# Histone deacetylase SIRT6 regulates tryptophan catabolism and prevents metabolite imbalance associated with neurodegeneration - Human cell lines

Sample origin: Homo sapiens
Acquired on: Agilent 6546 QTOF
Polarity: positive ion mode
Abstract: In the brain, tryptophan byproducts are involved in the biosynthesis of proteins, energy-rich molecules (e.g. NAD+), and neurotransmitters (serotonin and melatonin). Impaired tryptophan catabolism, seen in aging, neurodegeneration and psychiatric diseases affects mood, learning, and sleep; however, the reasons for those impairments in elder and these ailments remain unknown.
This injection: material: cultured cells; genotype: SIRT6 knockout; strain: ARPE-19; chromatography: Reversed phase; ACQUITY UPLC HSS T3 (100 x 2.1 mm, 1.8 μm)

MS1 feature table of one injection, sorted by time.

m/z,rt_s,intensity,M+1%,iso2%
449.348,747,3.2e4,-,-
434.311,747,3.1e4,-,-
407.300,747,2.0e4,-,-
466.227,747,1.8e4,-,-
329.229,750,6.1e4,25,-
307.247,750,2.0e4,-,-
788.461,752,8.3e4,-,-
774.445,752,5.1e4,-,-
216.138,752,4.4e4,-,-
143.959,753,2.7e4,-,-
460.268,754,1.4e5,32,-
437.192,754,9.9e4,31,-
453.166,754,6.8e4,28,-
432.237,754,5.6e4,-,-
722.413,754,2.7e4,-,-
111.521,754,2.5e4,-,-
910.987,754,1.8e4,63,-
366.139,755,9.3e4,-,-
890.654,755,2.9e4,-,-
787.959,757,9.5e4,-,-
213.148,757,7.3e4,-,-
195.137,757,5.2e4,-,-
241.143,757,1.9e4,-,-
323.145,758,7.3e4,19,-
328.356,758,2.5e4,-,-
336.141,759,6.9e4,-,-
359.217,759,4.9e4,-,-
318.190,759,2.9e4,-,-
272.258,759,2.4e4,-,-
300.289,761,7.4e4,24,-
186.980,761,7.3e4,-,-
92.503,761,5.7e4,-,-
242.283,761,2.9e4,-,-
172.169,761,2.6e4,-,-
70.991,761,2.1e4,-,-
639.222,761,2.1e4,34,-
310.234,762,1.3e5,20,-
288.253,762,1.2e5,17,-
427.313,762,3.9e4,-,-
209.199,762,3.1e4,-,-
291.242,763,7.3e4,21,-
295.189,763,6.6e4,-,-
91.008,763,6.5e4,-,-
227.211,763,6.1e4,-,-
125.096,763,3.7e4,-,-
149.132,763,3.6e4,-,-
925.003,763,2.3e4,-,-
222.184,763,1.9e4,-,-
250.216,764,8.4e4,17,-
244.227,764,5.2e4,-,-
213.148,764,4.6e4,-,-
297.110,764,4.4e4,-,-
83.085,764,4.4e4,-,-
121.101,764,4.2e4,-,-
151.148,764,3.6e4,-,-
109.101,764,3.5e4,-,-
249.182,764,2.9e4,-,-
95.085,764,2.9e4,-,-
57.069,764,2.2e4,-,-
111.117,764,1.9e4,-,-
241.177,766,1.1e5,-,-
285.203,766,1.1e5,-,-
200.200,766,8.7e4,-,-
280.247,766,4.9e4,-,-
308.279,766,4.1e4,-,-
92.005,766,3.8e4,-,-
91.039,766,3.8e4,-,-
263.221,766,2.6e4,-,-
225.147,766,2.6e4,-,-
69.993,768,4.8e4,-,-
402.357,771,6.6e4,-,-
250.118,771,3.1e4,-,-
112.018,772,9.1e4,-,-
328.356,772,3.5e4,29,-
815.919,772,1.9e4,-,-
773.943,774,6.0e4,-,-
337.234,776,8.8e4,22,-
360.310,776,6.2e4,26,-
198.185,776,5.1e4,-,-
332.278,776,3.8e4,24,-
924.501,776,2.6e4,58,-
722.915,776,2.0e4,54,-
332.330,777,1.4e5,26,-
197.153,777,4.5e4,-,-
227.163,781,8.1e4,-,-
548.474,781,2.2e4,-,-
816.421,781,1.9e4,91,-
270.315,782,5.8e4,22,-
337.140,782,2.7e4,-,-
214.216,782,2.3e4,-,-
360.216,782,2.3e4,-,-
272.258,784,3.8e4,-,-
249.182,786,5.0e4,-,-
65.012,786,3.2e4,-,-
227.200,786,2.8e4,-,-
807.499,787,3.7e4,-,-
337.234,788,1.4e5,22,-
332.279,788,3.4e4,-,-
315.252,788,3.4e4,-,-
360.310,788,2.3e4,-,-
